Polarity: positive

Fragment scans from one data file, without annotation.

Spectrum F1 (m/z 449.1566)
220.8658  8 / 115.9604  100 / 113.9646  13

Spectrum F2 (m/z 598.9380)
527.1649  73 / 383.1177  4 / 366.1123  10 / 365.1088  100 / 325.1153  9 / 203.0536  15 / 163.0612  20 / 148.0612  7 / 145.0502  7 / 85.0291  13 / 82.9457  6

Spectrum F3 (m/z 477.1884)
220.8658  8 / 115.9604  100 / 113.9646  11 / 96.9620  13

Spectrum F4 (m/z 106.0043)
96.9619  100 / 55.9353  50

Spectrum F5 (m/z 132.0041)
100.9331  13 / 97.9697  100 / 56.9429  42

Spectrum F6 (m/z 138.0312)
96.9620  100 / 55.9352  44

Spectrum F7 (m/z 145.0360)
100.9331  13 / 97.9697  100 / 96.9620  6 / 72.9379  4 / 56.9429  42

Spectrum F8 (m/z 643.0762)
527.1649  73 / 383.1177  4 / 366.1123  10 / 365.1088  100 / 325.1153  9 / 203.0536  15 / 163.0612  20 / 148.0612  7 / 145.0502  7 / 85.0291  13

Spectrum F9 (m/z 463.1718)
96.9620  100 / 55.9352  44

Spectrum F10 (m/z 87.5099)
72.9379  12 / 68.9940  6 / 56.9429  100 / 55.9353  6

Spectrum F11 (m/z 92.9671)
72.9873  100

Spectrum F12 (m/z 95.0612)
84.9604  100 / 55.9353  7

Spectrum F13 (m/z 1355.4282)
851.2764  5 / 689.2195  22 / 527.1649  73 / 383.1177  4 / 366.1123  10 / 365.1088  100 / 325.1153  9 / 203.0536  15 / 163.0612  20 / 148.0612  7 / 145.0502  7 / 85.0291  13

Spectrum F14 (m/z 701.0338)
689.2195  22 / 527.1649  73 / 383.1177  4 / 366.1123  10 / 365.1088  100 / 325.1153  9 / 203.0536  15 / 163.0612  20 / 148.0612  7 / 145.0502  7 / 85.0291  13

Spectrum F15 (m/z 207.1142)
185.9131  8 / 155.9018  19 / 84.9604  100 / 84.0816  29 / 70.0658  8 / 68.9829  17 / 66.0201  5

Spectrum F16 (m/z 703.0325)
689.2195  22 / 527.1649  73 / 383.1177  4 / 366.1123  10 / 365.1088  100 / 325.1153  9 / 203.0536  15 / 163.0612  20 / 148.0612  7 / 145.0502  7 / 85.0291  13

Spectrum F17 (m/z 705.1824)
689.2195  22 / 527.1649  73 / 383.1177  4 / 366.1123  10 / 365.1088  100 / 325.1153  9 / 203.0536  15 / 163.0612  20 / 148.0612  7 / 145.0502  7 / 85.0291  13

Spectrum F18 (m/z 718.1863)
689.2195  22 / 527.1649  73 / 383.1177  4 / 366.1123  10 / 365.1088  100 / 325.1153  9 / 203.0536  15 / 163.0612  20 / 148.0612  7 / 96.9225  5 / 85.0291  13 / 82.9457  6 / 80.9486  26

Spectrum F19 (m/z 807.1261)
689.2195  22 / 527.1649  73 / 383.1177  4 / 366.1123  10 / 365.1088  100 / 325.1153  9 / 203.0536  15 / 163.0612  20 / 148.0612  7 / 145.0502  7 / 85.0291  13

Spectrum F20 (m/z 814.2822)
689.2195  22 / 527.1649  73 / 383.1177  4 / 366.1123  10 / 365.1088  100 / 325.1153  9 / 203.0536  15 / 163.0612  20 / 148.0612  7 / 145.0502  7 / 85.0291  13

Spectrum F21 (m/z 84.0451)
84.0449  100 / 69.0341  27 / 59.0736  67

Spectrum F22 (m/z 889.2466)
851.2764  5 / 689.2195  22 / 527.1649  73 / 383.1177  4 / 366.1123  10 / 365.1088  100 / 325.1153  9 / 203.0536  15 / 163.0612  20 / 148.0612  7 / 145.0502  7 / 85.0291  13

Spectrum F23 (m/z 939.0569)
851.2764  5 / 689.2195  22 / 527.1649  73 / 383.1177  4 / 366.1123  10 / 365.1088  100 / 325.1153  9 / 203.0536  15 / 163.0612  20 / 148.0612  7 / 145.0502  7 / 85.0291  13

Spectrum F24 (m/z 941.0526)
851.2764  5 / 689.2195  22 / 527.1649  73 / 383.1177  4 / 366.1123  10 / 365.1088  100 / 325.1153  9 / 203.0536  15 / 163.0612  20 / 148.0612  7 / 145.0502  7 / 85.0291  13

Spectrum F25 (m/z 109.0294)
104.1079  4 / 96.9225  19 / 90.0557  13 / 85.0291  56 / 84.9604  5 / 84.0816  4 / 82.9457  25 / 80.9487  100 / 59.0736  8

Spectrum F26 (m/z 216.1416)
155.9019  18 / 89.0606  4 / 84.9603  100 / 70.0659  9

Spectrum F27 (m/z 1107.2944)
527.1649  71 / 383.1175  4 / 366.1122  9 / 365.1089  100 / 325.1154  8 / 203.0538  15 / 163.0613  18 / 148.0611  6 / 145.0502  7 / 118.0870  6 / 85.0291  12

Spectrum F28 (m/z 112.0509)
104.1079  4 / 96.9225  19 / 90.0557  13 / 85.0291  56 / 82.9457  25 / 80.9487  100 / 59.0736  8

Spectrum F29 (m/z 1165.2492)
851.2764  5 / 689.2194  20 / 527.1649  71 / 366.1122  9 / 365.1089  100 / 325.1154  8 / 203.0538  15 / 163.0613  18 / 148.0611  6 / 145.0502  7 / 96.9225  4 / 85.0291  12 / 82.9457  5 / 80.9487  21

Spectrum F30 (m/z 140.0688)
127.0396  10 / 120.0668  7 / 118.0871  32 / 96.9226  20 / 90.0555  11 / 85.0292  48 / 84.9603  5 / 82.9456  25 / 80.9486  100 / 59.0735  11

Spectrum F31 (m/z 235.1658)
175.1196  15 / 118.0871  100 / 84.9603  16 / 74.0604  5 / 59.0735  36 / 58.0656  21

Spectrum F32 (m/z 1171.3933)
851.2764  5 / 689.2194  20 / 527.1649  71 / 366.1122  9 / 365.1089  100 / 325.1154  8 / 203.0538  15 / 163.0613  18 / 148.0611  6 / 145.0502  7 / 96.9225  4 / 85.0291  12 / 82.9457  5 / 80.9487  21

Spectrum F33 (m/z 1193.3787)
851.2764  5 / 689.2194  20 / 527.1649  71 / 383.1175  4 / 366.1122  9 / 365.1089  100 / 325.1154  8 / 203.0538  15 / 163.0613  18 / 148.0611  6 / 145.0502  7 / 85.0291  12

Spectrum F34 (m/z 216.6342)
185.9131  8 / 155.9018  19 / 84.9604  100 / 84.0816  29 / 70.0658  8 / 68.9829  17 / 66.0201  5

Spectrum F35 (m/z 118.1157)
102.0569  11 / 97.9690  5 / 89.0607  9 / 84.9603  44 / 84.0815  39 / 84.0448  27 / 74.0604  14 / 59.0735  100 / 58.0656  57 / 57.0710  13

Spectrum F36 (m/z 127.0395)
127.0396  13 / 120.0666  8 / 118.0870  28 / 90.0557  13 / 85.0291  56 / 84.9604  5 / 80.9487  100 / 59.0736  8

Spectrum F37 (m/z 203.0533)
203.0537  100 / 175.1196  6 / 163.0612  94 / 148.0611  29 / 145.0501  41 / 134.0455  5 / 127.0396  14 / 120.0668  9 / 106.0505  5 / 97.0293  4 / 90.0555  14 / 85.0292  64 / 84.0448  4 / 59.0735  15

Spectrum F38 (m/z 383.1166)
383.1175  4 / 366.1122  9 / 365.1089  100 / 325.1154  8 / 203.0538  15 / 163.0613  18 / 148.0611  6 / 145.0502  7 / 118.0870  6 / 85.0291  12

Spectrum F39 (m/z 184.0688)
163.0613  85 / 148.0611  27 / 145.0502  33 / 127.0396  13 / 120.0666  8 / 118.0870  28 / 96.9225  19 / 90.0557  13 / 85.0291  56 / 84.9604  5 / 82.9457  25 / 80.9487  100 / 70.0657  5 / 59.0736  8

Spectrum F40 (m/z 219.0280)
203.0538  82 / 175.1203  5 / 163.0613  100 / 148.0611  31 / 145.0502  38 / 134.0456  4 / 127.0396  15 / 120.0666  10 / 106.0506  5 / 104.1079  5 / 97.0292  4 / 90.0557  15 / 85.0291  66 / 84.9604  6

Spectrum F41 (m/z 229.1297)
203.0537  75 / 163.0612  71 / 148.0611  22 / 145.0501  31 / 127.0396  10 / 120.0668  7 / 118.0871  32 / 96.9226  20 / 90.0555  11 / 85.0292  48 / 84.9603  5 / 82.9456  25 / 80.9486  100 / 59.0735  11

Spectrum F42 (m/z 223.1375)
185.9129  8 / 155.9019  18 / 89.0606  4 / 84.9603  100 / 70.0659  9 / 68.9829  14

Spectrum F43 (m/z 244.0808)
204.0578  4 / 203.0537  100 / 175.1196  6 / 163.0612  94 / 148.0611  29 / 145.0501  41 / 134.0455  5 / 127.0396  14 / 120.0668  9 / 106.0505  5 / 90.0555  14 / 85.0292  64 / 84.9603  7 / 59.0735  15

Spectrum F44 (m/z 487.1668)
383.1175  4 / 366.1122  9 / 365.1089  100 / 325.1154  8 / 203.0538  15 / 163.0613  18 / 148.0611  6 / 145.0502  7 / 118.0870  6 / 85.0291  12

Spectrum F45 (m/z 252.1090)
219.0278  5 / 203.0537  100 / 163.0612  94 / 148.0611  29 / 145.0501  41 / 134.0455  5 / 127.0396  14 / 120.0668  9 / 118.0871  42 / 106.0505  5 / 90.0555  14 / 85.0292  64 / 84.9603  7 / 59.0735  15

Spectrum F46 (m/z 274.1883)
203.0538  82 / 163.0613  100 / 148.0611  31 / 145.0502  38 / 134.0456  4 / 127.0396  15 / 120.0666  10 / 106.0506  5 / 97.0292  4 / 90.0557  15 / 85.0291  66 / 84.9604  6 / 84.0451  4

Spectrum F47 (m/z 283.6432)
203.0538  82 / 163.0613  100 / 148.0611  31 / 145.0502  38 / 134.0456  4 / 127.0396  15 / 120.0666  10 / 118.0870  33 / 106.0506  5 / 97.0292  4 / 90.0557  15 / 85.0291  66 / 84.0451  4 / 59.0736  10

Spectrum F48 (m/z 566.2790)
527.1649  71 / 383.1175  4 / 366.1122  9 / 365.1089  100 / 325.1154  8 / 203.0538  15 / 163.0613  18 / 148.0611  6 / 145.0502  7 / 118.0870  6 / 85.0291  12

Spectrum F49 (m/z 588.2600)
527.1649  71 / 383.1175  4 / 366.1122  9 / 365.1089  100 / 325.1154  8 / 203.0538  15 / 163.0613  18 / 148.0611  6 / 145.0502  7 / 118.0870  6 / 85.0291  12 / 82.9457  5 / 80.9487  21

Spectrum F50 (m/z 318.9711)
203.0538  70 / 175.1203  4 / 163.0613  85 / 148.0611  27 / 145.0502  33 / 127.0396  13 / 120.0666  8 / 96.9225  19 / 90.0557  13 / 85.0291  56 / 84.9604  5 / 82.9457  25 / 80.9487  100 / 59.0736  8

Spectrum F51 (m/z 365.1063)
365.1089  100 / 325.1154  8 / 203.0538  15 / 175.1203  1 / 163.0613  18 / 148.0611  6 / 145.0502  7 / 127.0396  3 / 120.0666  2 / 118.0870  6 / 106.0506  1 / 90.0557  3 / 85.0291  12 / 59.0736  2

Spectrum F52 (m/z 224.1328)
185.9129  8 / 155.9019  18 / 84.9603  100 / 84.0816  35 / 70.0659  9 / 68.9829  14

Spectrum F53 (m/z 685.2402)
527.1649  71 / 383.1175  4 / 366.1122  9 / 365.1089  100 / 325.1154  8 / 203.0538  15 / 163.0613  18 / 148.0611  6 / 145.0502  7 / 118.0870  6 / 85.0291  12

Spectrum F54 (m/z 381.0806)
366.1122  9 / 365.1089  100 / 325.1154  8 / 203.0538  15 / 163.0613  18 / 148.0611  6 / 145.0502  7 / 85.0291  12

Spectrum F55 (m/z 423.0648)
383.1175  4 / 366.1122  9 / 365.1089  100 / 325.1154  8 / 203.0538  15 / 163.0613  18 / 148.0611  6 / 145.0502  7 / 85.0291  12

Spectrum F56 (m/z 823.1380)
689.2194  20 / 527.1649  71 / 383.1175  4 / 366.1122  9 / 365.1089  100 / 325.1154  8 / 203.0538  15 / 163.0613  18 / 148.0611  6 / 145.0502  7 / 85.0291  12

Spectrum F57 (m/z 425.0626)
383.1175  4 / 366.1122  9 / 365.1089  100 / 325.1154  8 / 203.0538  15 / 163.0613  18 / 148.0611  6 / 145.0502  7 / 85.0291  12

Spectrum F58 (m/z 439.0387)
383.1175  4 / 366.1122  9 / 365.1089  100 / 325.1154  8 / 203.0538  15 / 163.0613  18 / 148.0611  6 / 145.0502  7 / 118.0870  6 / 85.0291  12

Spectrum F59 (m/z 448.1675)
383.1175  4 / 366.1122  9 / 365.1089  100 / 325.1154  8 / 203.0538  15 / 163.0613  18 / 148.0611  6 / 145.0502  7 / 118.0870  6 / 85.0291  12

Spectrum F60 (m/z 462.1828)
383.1175  4 / 366.1122  9 / 365.1089  100 / 325.1154  8 / 203.0538  15 / 163.0613  18 / 148.0611  6 / 145.0502  7 / 118.0870  6 / 85.0291  12

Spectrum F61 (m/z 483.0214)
383.1175  4 / 366.1122  9 / 365.1089  100 / 325.1154  8 / 203.0538  15 / 163.0613  18 / 148.0611  6 / 145.0502  7 / 85.0291  12

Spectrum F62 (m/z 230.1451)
185.9131  8 / 155.9018  19 / 84.9604  100 / 84.0816  29 / 70.0658  8 / 68.9829  17 / 66.0201  5

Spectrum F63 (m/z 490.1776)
383.1175  4 / 366.1122  9 / 365.1089  100 / 325.1154  8 / 203.0538  15 / 163.0613  18 / 148.0611  6 / 145.0502  7 / 85.0291  12

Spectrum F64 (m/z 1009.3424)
851.2764  5 / 689.2194  20 / 527.1649  71 / 383.1175  4 / 366.1122  9 / 365.1089  100 / 325.1154  8 / 203.0538  15 / 163.0613  18 / 148.0611  6 / 145.0502  7 / 118.0870  6 / 85.0291  12

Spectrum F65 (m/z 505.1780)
383.1175  4 / 366.1122  9 / 365.1089  100 / 325.1154  8 / 203.0538  15 / 163.0613  18 / 148.0611  6 / 145.0502  7 / 118.0870  6 / 85.0291  12

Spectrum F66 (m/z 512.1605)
383.1175  4 / 366.1122  9 / 365.1089  100 / 325.1154  8 / 203.0538  15 / 163.0613  18 / 148.0611  6 / 145.0502  7 / 118.0870  6 / 96.9225  4 / 85.0291  12 / 82.9457  5 / 80.9487  21

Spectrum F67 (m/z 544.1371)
527.1649  71 / 383.1175  4 / 366.1122  9 / 365.1089  100 / 325.1154  8 / 203.0538  15 / 163.0613  18 / 148.0611  6 / 145.0502  7 / 85.0291  12

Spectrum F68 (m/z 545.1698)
527.1649  71 / 383.1175  4 / 366.1122  9 / 365.1089  100 / 325.1154  8 / 203.0538  15 / 163.0613  18 / 148.0611  6 / 145.0502  7 / 118.0870  6 / 85.0291  12

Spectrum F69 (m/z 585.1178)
527.1649  71 / 383.1175  4 / 366.1122  9 / 365.1089  100 / 325.1154  8 / 203.0538  15 / 163.0613  18 / 148.0611  6 / 145.0502  7 / 85.0291  12

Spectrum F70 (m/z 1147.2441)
851.2758  5 / 689.2195  20 / 527.1647  71 / 383.1178  4 / 366.1124  9 / 365.1088  100 / 325.1153  7 / 203.0537  17 / 163.0612  16 / 148.0611  5 / 145.0501  7 / 118.0871  7 / 85.0292  11

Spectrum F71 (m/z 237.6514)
229.9058  14 / 185.9131  8 / 155.9018  19 / 84.9604  100 / 84.0816  29 / 70.0658  8 / 68.9829  17 / 66.0201  5

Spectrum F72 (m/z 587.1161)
527.1649  71 / 383.1175  4 / 366.1122  9 / 365.1089  100 / 325.1154  8 / 203.0538  15 / 163.0613  18 / 148.0611  6 / 145.0502  7 / 85.0291  12

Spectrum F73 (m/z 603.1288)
527.1647  71 / 383.1178  4 / 366.1124  9 / 365.1088  100 / 325.1153  7 / 203.0537  17 / 163.0612  16 / 148.0611  5 / 145.0501  7 / 118.0871  7 / 85.0292  11

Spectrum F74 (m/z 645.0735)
527.1647  71 / 383.1178  4 / 366.1124  9 / 365.1088  100 / 325.1153  7 / 203.0537  17 / 163.0612  16 / 148.0611  5 / 145.0501  7 / 118.0871  7 / 85.0292  11

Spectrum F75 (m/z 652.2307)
527.1649  71 / 383.1175  4 / 366.1122  9 / 365.1089  100 / 325.1154  8 / 203.0538  15 / 163.0613  18 / 148.0611  6 / 145.0502  7 / 118.0870  6 / 85.0291  12

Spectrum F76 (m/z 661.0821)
527.1649  71 / 383.1175  4 / 366.1122  9 / 365.1089  100 / 325.1154  8 / 203.0538  15 / 163.0613  18 / 148.0611  6 / 145.0502  7 / 118.0870  6 / 96.9225  4 / 85.0291  12 / 82.9457  5 / 80.9487  21

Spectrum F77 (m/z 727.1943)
689.2194  20 / 527.1649  71 / 366.1122  9 / 365.1089  100 / 325.1154  8 / 203.0538  15 / 163.0613  18 / 148.0611  6 / 145.0502  7 / 118.0870  6 / 96.9225  4 / 85.0291  12 / 82.9457  5 / 80.9487  21

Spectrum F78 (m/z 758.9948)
527.1649  71 / 383.1175  4 / 366.1122  9 / 365.1089  100 / 325.1154  8 / 203.0538  15 / 163.0613  18 / 148.0611  6 / 145.0502  7 / 118.0870  6 / 85.0291  12

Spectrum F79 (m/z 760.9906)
689.2194  20 / 527.1649  71 / 383.1175  4 / 366.1122  9 / 365.1089  100 / 325.1154  8 / 203.0538  15 / 163.0613  18 / 148.0611  6 / 145.0502  7 / 85.0291  12

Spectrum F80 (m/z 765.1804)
689.2194  20 / 527.1649  71 / 383.1175  4 / 366.1122  9 / 365.1089  100 / 325.1154  8 / 203.0538  15 / 163.0613  18 / 148.0611  6 / 145.0502  7 / 118.0870  6 / 85.0291  12

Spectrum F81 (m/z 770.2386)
689.2194  20 / 527.1649  71 / 383.1175  4 / 366.1122  9 / 365.1089  100 / 325.1154  8 / 203.0538  15 / 163.0613  18 / 148.0611  6 / 145.0502  7 / 118.0870  6 / 85.0291  12

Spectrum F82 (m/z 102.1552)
97.9700  14 / 89.0602  9 / 84.9604  100

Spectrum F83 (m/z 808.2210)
689.2195  20 / 527.1647  71 / 383.1178  4 / 366.1124  9 / 365.1088  100 / 325.1153  7 / 203.0537  17 / 163.0612  16 / 148.0611  5 / 145.0501  7 / 118.0871  7 / 85.0292  11

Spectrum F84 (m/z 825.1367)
689.2194  20 / 527.1649  71 / 383.1175  4 / 366.1122  9 / 365.1089  100 / 325.1154  8 / 203.0538  15 / 163.0613  18 / 148.0611  6 / 145.0502  7 / 85.0291  12

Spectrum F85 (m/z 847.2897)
689.2194  20 / 527.1649  71 / 383.1175  4 / 366.1122  9 / 365.1089  100 / 325.1154  8 / 203.0538  15 / 163.0613  18 / 148.0611  6 / 145.0502  7 / 118.0870  6 / 85.0291  12

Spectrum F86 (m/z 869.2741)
851.2764  5 / 689.2194  20 / 527.1649  71 / 383.1175  4 / 366.1122  9 / 365.1089  100 / 325.1154  8 / 203.0538  15 / 163.0613  18 / 148.0611  6 / 145.0502  7 / 118.0870  6 / 85.0291  12

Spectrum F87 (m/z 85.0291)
85.0291  56 / 82.9457  25 / 80.9487  100 / 59.0736  8

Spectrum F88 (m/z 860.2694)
232.0636  6 / 102.1282  23 / 89.0609  12 / 87.0449  7 / 84.0816  52 / 84.0451  42 / 74.0600  12 / 70.0657  55 / 59.0736  100 / 58.0656  44

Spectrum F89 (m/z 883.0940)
851.2764  5 / 689.2194  20 / 527.1649  71 / 383.1175  4 / 366.1122  9 / 365.1089  100 / 325.1154  8 / 203.0538  15 / 163.0613  18 / 148.0611  6 / 145.0502  7 / 85.0291  12

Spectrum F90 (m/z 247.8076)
229.9059  12 / 185.9129  8 / 155.9019  18 / 84.9603  100 / 84.0816  35 / 70.0659  9

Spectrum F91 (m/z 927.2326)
851.2764  5 / 689.2194  20 / 527.1649  71 / 383.1175  4 / 366.1122  9 / 365.1089  100 / 325.1154  8 / 203.0538  15 / 163.0613  18 / 148.0611  6 / 145.0502  7 / 118.0870  6 / 85.0291  12
